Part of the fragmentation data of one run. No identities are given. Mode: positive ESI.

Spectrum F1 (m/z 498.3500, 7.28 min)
strong (>30%): 480.2580 183.9979 184.9844
medium (5-30%): 479.2837 185.9987 478.2575

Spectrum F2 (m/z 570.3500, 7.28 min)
strong (>30%): 552.2964
medium (5-30%): 183.9948 553.3566 510.2431
weak (<5%): 511.2183 371.1536

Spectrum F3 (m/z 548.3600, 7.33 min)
strong (>30%): 184.0734 104.1069 185.0770
medium (5-30%): 548.3600 186.0779 105.1102 530.3516
weak (<5%): 293.1802 294.1820 487.2218

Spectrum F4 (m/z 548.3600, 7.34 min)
strong (>30%): 530.3667
medium (5-30%): 529.4169 184.0282 185.0371 293.2314
weak (<5%): 294.2471 186.0380 487.2910 531.3321 528.3337

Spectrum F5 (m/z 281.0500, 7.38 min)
strong (>30%): 263.2973 207.1224 245.2263
medium (5-30%): 123.0831 262.3311 155.1794 206.0738 235.1965 179.2162 165.1498

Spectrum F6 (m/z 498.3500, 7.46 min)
strong (>30%): 184.0735 104.1069 185.0771
medium (5-30%): 498.3461 186.0778 105.1102 480.3355
weak (<5%): 479.3324

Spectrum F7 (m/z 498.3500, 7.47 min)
strong (>30%): 479.3490
medium (5-30%): 184.0462 480.2564 185.0296 104.0936
weak (<5%): 105.0957

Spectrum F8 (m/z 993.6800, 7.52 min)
strong (>30%): 184.0735 497.3437 104.1069 496.3406 498.3459
medium (5-30%): 185.0771 479.3332 105.1102 478.3301 480.3351

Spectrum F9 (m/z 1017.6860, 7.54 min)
strong (>30%): 184.0734
medium (5-30%): 496.3404 104.1069 522.3563
weak (<5%): 478.3299 124.9999

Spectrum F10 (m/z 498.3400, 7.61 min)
strong (>30%): 184.0733 104.1068 185.0769 498.3458
medium (5-30%): 186.0777 105.1101 480.3354

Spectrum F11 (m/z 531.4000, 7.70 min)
strong (>30%): 184.0735 531.4055 104.1069 185.0771
medium (5-30%): 186.0778 513.3954 105.1102
weak (<5%): 258.1102 106.1106

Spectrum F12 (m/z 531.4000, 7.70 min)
strong (>30%): 513.3139 512.3536
medium (5-30%): 183.9613 184.9653 185.9766 511.3168
weak (<5%): 390.2055

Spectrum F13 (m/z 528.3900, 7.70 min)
strong (>30%): 184.0734 104.1068
medium (5-30%): 510.3767 188.1786 219.0889 472.7731
weak (<5%): 224.1548 169.8644 277.2046 391.2328

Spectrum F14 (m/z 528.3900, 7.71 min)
strong (>30%): 511.4008 510.3885
medium (5-30%): 184.0571

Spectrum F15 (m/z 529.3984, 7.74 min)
strong (>30%): 184.0734 104.1069
medium (5-30%): 185.0770 512.3926 105.1102
weak (<5%): 347.3369 258.1107

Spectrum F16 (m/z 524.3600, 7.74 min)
strong (>30%): 506.3459 505.3702
medium (5-30%): 184.0404 185.0497 186.1239 504.3798

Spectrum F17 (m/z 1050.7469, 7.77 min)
strong (>30%): 184.0735 104.1069 529.3997 522.3563
medium (5-30%): 504.3456 511.3893
weak (<5%): 258.1104 124.9999

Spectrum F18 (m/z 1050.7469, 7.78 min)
strong (>30%): 522.2794 529.3494
medium (5-30%): 625.3756 632.4318 511.3480 504.3026 543.3454 536.3499
weak (<5%): 528.5185 523.2370

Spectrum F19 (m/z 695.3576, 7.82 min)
strong (>30%): 184.0654 686.5558 269.1038 497.3268 185.0876 639.4965 363.3082 413.2417 307.2524 373.1822

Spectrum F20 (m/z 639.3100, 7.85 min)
strong (>30%): 583.2491
medium (5-30%): 527.1867 582.2465 639.3123 526.1846 394.0901 395.0918
weak (<5%): 393.0868 337.0242 471.1238

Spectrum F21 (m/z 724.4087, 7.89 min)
strong (>30%): 638.4936 637.3212 659.3880 677.4354
medium (5-30%): 707.5689 668.3572 183.9020 688.7177 706.4506 675.4758

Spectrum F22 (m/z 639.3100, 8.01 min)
strong (>30%): 583.2493
medium (5-30%): 527.1870 582.2469 639.3127 526.1854 394.0905 395.0916
weak (<5%): 393.0867 338.0273 471.1223

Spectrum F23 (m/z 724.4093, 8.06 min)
strong (>30%): 706.4710 638.3271 639.4706 637.1863
medium (5-30%): 665.4850 481.9434 578.1948 517.4249 454.3307 635.6057

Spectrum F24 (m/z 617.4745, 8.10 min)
strong (>30%): 337.2383 339.2678
medium (5-30%): 532.3298 599.4822
weak (<5%): 335.2317 338.2636

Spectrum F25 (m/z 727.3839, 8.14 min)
strong (>30%): 669.3325 613.2691 369.1830
medium (5-30%): 557.2061
weak (<5%): 113.9086 354.1157 437.7081 195.9945 518.0246 635.1033

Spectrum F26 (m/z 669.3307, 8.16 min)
strong (>30%): 369.1830 613.2694 557.2072 669.3323
medium (5-30%): 313.1203 181.0263 283.1096 245.0942
weak (<5%): 501.1447 383.1986

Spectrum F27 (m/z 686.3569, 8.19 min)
strong (>30%): 386.2088 401.2086
medium (5-30%): 230.0949 369.1847 613.2607 245.0943 380.0894 184.0732 385.3521 291.1790

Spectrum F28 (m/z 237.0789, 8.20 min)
strong (>30%): 219.2361 104.0350
medium (5-30%): 179.0365 123.1345 136.9645 125.1577 149.1841 113.1065 191.2049 105.0153

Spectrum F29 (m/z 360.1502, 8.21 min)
strong (>30%): 343.1748 311.1149 342.2219 283.0743
medium (5-30%): 119.0339 139.1116 181.0634 329.2224 328.1910 224.1425

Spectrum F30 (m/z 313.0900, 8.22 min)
strong (>30%): 227.0397 226.0435 225.0422 243.0347 242.0386 241.0382 209.0290
medium (5-30%): 224.0278 207.0326 208.0326

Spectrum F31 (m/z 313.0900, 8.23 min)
strong (>30%): 225.0309 209.0584 222.9691 223.9924
medium (5-30%): 227.0756 207.9890 243.0701 226.0347 207.1064 211.0264

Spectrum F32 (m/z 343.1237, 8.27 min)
strong (>30%): 300.9452 325.2459 255.2205 241.1867 223.0890 304.2214 280.1782 301.8863 326.2275
medium (5-30%): 135.0893

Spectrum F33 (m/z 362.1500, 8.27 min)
strong (>30%): 345.2866 344.6748 303.2516 313.1745
medium (5-30%): 320.1942 265.2409 219.8078 270.1805 304.0921 299.1335

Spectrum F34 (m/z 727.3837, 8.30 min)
strong (>30%): 669.3317 613.2683
medium (5-30%): 369.1827 557.1970 216.0559 320.2153 281.0455 447.1899 224.8102 603.3496

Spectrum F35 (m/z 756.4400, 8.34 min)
strong (>30%): 669.3790 747.3138 739.4014
medium (5-30%): 635.4457 738.5351 634.7715 713.5772 626.6946 319.7589 696.3055

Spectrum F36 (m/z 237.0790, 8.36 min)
strong (>30%): 219.1878 104.0312
medium (5-30%): 205.2508 163.2098 152.9949 123.1005 201.1399 95.1158 191.0161 131.0675

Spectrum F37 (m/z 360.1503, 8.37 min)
strong (>30%): 343.3180
medium (5-30%): 311.3445 287.3134 300.9615 300.2519 227.0184 165.0896 150.0007 229.0546 283.0893

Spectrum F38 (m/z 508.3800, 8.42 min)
strong (>30%): 104.0458
medium (5-30%): 490.3987 184.0497 489.4234 431.3182 449.4223
weak (<5%): 448.4677 283.2344 491.3112 240.0525

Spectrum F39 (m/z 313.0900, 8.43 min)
strong (>30%): 227.0396 243.0345 225.0262 209.0290 225.0398
medium (5-30%): 226.0432 271.1664 241.0387 107.0522 223.0278

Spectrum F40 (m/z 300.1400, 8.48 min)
strong (>30%): 282.1818 283.1195 264.2656
medium (5-30%): 240.0201 168.0056 190.1890 280.9842 204.1842 284.2246 254.3011

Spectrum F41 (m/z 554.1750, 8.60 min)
strong (>30%): 371.0638 536.3939 537.4106 535.4150
medium (5-30%): 522.3641 297.1515 518.3986 519.2892 296.2658 313.2162

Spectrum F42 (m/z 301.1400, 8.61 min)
strong (>30%): 301.1436
weak (<5%): 240.2327

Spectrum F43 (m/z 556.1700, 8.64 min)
strong (>30%): 299.1907 469.8984 510.3625 284.1374 434.3386 121.9671 485.8215 105.9446 92.0758 223.7464

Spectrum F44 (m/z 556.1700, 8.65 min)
strong (>30%): 538.4484 539.3442 537.4591 498.2697 373.0735
medium (5-30%): 371.1756 299.1474 520.4360 471.2228 357.1857

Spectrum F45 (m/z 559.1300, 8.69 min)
strong (>30%): 559.1316
weak (<5%): 499.2800 541.4621 104.1068 500.2834 523.4507 540.4474 417.3727 291.2321 305.2490

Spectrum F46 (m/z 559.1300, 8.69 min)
strong (>30%): 541.4075 523.4023
medium (5-30%): 540.4107 499.2134 522.4094 417.3263 447.2719 411.3431 461.3247 415.3940

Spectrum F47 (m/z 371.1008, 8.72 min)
strong (>30%): 285.0099 355.0702 266.9991
medium (5-30%): 281.0515 299.0617 149.0450
weak (<5%): 268.9780 339.0384

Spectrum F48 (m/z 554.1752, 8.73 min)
strong (>30%): 371.0325 296.2090 536.4259 537.4764 297.1706 295.1796 313.1967 511.3566 535.4532
medium (5-30%): 519.3708

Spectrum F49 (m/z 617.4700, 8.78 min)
strong (>30%): 337.2064 339.2171
medium (5-30%): 599.3879
weak (<5%): 335.1937 338.2631 336.3037

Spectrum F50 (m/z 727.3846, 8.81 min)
strong (>30%): 669.4229 667.4968 709.5884
medium (5-30%): 642.5569 691.0339 471.3751 547.4691 546.5172 712.4575 397.1982

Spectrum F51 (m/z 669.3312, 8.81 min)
strong (>30%): 369.1830 613.2693 557.2072 669.3321 313.1203
medium (5-30%): 181.0263 283.1096 245.0941
weak (<5%): 501.1442 383.1984

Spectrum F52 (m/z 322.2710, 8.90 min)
strong (>30%): 321.2105 322.2718
medium (5-30%): 322.2140
weak (<5%): 321.1507 321.2721 321.1153 321.1681 321.0805 321.3073 321.2904

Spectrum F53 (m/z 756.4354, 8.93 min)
strong (>30%): 669.2016 658.3994 697.4366 671.3602 713.5048 738.4374
medium (5-30%): 698.3276 474.1894 613.2068 696.0420

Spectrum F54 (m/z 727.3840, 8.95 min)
strong (>30%): 669.3815 642.3696 709.2114 667.3594
medium (5-30%): 327.2061 509.2531 677.3947 641.4335 444.4642 439.2834

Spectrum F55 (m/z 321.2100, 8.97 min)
strong (>30%): 303.1851
medium (5-30%): 261.1539 285.2567 123.0575 263.1432 279.2729 304.0608 167.0529 275.2806 181.2005

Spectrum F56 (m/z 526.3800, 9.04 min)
strong (>30%): 184.0733 104.1068 185.0770 526.3771
medium (5-30%): 186.0777 105.1101 508.3668
weak (<5%): 507.3640 343.3111

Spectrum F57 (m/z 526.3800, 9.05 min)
strong (>30%): 508.3194 507.3137
medium (5-30%): 184.0109 184.9926
weak (<5%): 186.0087 506.3440

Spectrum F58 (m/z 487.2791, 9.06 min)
strong (>30%): 487.2835 341.3112 146.9127
medium (5-30%): 443.2640 363.3694
weak (<5%): 469.3761 409.0655 468.3045 408.1203 341.9847

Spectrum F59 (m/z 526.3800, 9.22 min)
strong (>30%): 184.0734 104.1068 185.0770 526.3775
medium (5-30%): 186.0777 105.1102 508.3668
weak (<5%): 343.3103

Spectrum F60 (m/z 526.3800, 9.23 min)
strong (>30%): 508.2777
medium (5-30%): 184.0095 507.4038 185.0123
weak (<5%): 185.9871 506.3074

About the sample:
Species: Homo sapiens
Instrument: LTQ Velos ETD
Clinical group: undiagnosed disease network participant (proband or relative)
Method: LC-MS/MS lipidomics positive mode
Material: blood plasma
Dataset: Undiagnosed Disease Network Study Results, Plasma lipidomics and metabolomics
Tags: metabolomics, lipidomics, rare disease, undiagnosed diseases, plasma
